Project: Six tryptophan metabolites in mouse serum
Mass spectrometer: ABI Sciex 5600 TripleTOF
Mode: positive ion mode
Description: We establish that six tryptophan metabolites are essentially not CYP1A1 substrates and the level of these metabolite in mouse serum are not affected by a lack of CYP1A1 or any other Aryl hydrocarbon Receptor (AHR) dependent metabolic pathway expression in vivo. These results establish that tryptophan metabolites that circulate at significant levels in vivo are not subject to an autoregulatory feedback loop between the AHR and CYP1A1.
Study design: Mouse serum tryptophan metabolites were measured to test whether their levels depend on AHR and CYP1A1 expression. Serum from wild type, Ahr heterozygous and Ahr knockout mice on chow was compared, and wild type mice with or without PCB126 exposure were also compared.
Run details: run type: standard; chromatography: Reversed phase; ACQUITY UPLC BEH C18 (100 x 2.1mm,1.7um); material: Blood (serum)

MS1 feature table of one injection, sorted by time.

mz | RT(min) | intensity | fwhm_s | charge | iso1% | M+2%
275.8904 | 7.64 | 2.4e2 | 14 | - | - | -
61.0075 | 7.64 | 2.0e2 | 71 | - | - | -
179.1043 | 7.64 | 1.9e2 | 17 | - | - | -
148.9320 | 7.64 | 1.7e2 | 17 | - | - | -
137.9641 | 7.64 | 1.7e2 | 26 | - | - | -
87.9229 | 7.64 | 1.5e2 | 26 | - | - | -
73.9445 | 7.64 | 1.2e2 | 31 | - | - | -
126.9644 | 7.68 | 4.2e2 | 76 | - | - | -
758.5726 | 7.68 | 3.6e2 | 12 | - | - | -
81.9371 | 7.68 | 2.5e2 | 74 | - | - | -
223.9888 | 7.68 | 1.9e2 | 26 | - | - | -
138.9734 | 7.68 | 1.8e2 | 50 | - | - | -
125.0955 | 7.68 | 1.6e2 | 14 | - | - | -
56.9417 | 7.68 | 1.6e2 | 19 | - | - | -
249.1858 | 7.68 | 1.5e2 | 43 | - | - | -
151.0348 | 7.68 | 1.2e2 | 43 | - | - | -
274.1699 | 7.68 | 1.1e2 | 45 | - | - | -
213.1465 | 7.68 | 9.6e1 | 24 | - | - | -
109.9432 | 7.68 | 7.8e1 | 71 | - | - | -
313.1611 | 7.72 | 2.8e2 | 10 | - | - | -
197.0785 | 7.72 | 2.8e2 | 14 | - | - | -
251.1246 | 7.72 | 2.0e2 | 26 | - | - | -
111.0805 | 7.72 | 7.7e1 | 31 | - | - | -
75.0440 | 7.76 | 8.4e1 | 45 | - | - | -
374.2193 | 7.80 | 8.7e1 | 19 | - | - | -
174.9552 | 7.80 | 6.6e1 | 29 | - | - | -
237.8641 | 7.80 | 4.9e1 | 26 | - | - | -
303.1169 | 7.84 | 2.3e2 | 17 | - | - | -
209.9378 | 7.84 | 1.0e2 | 52 | - | - | -
258.1402 | 7.84 | 8.3e1 | 26 | - | - | -
363.0766 | 7.84 | 6.3e1 | 17 | - | - | -
59.0504 | 7.84 | 4.7e1 | 12 | - | - | -
218.2117 | 7.88 | 6.0e2 | 7 | - | - | -
384.3083 | 7.88 | 1.9e2 | 19 | - | - | -
257.2461 | 7.88 | 1.7e2 | 14 | - | - | -
409.2801 | 7.88 | 1.4e2 | 14 | - | - | -
225.9097 | 7.88 | 1.1e2 | 14 | - | - | -
337.1607 | 7.88 | 9.4e1 | 21 | - | - | -
219.8964 | 7.88 | 8.2e1 | 29 | - | - | -
140.9614 | 7.88 | 8.1e1 | 12 | - | - | -
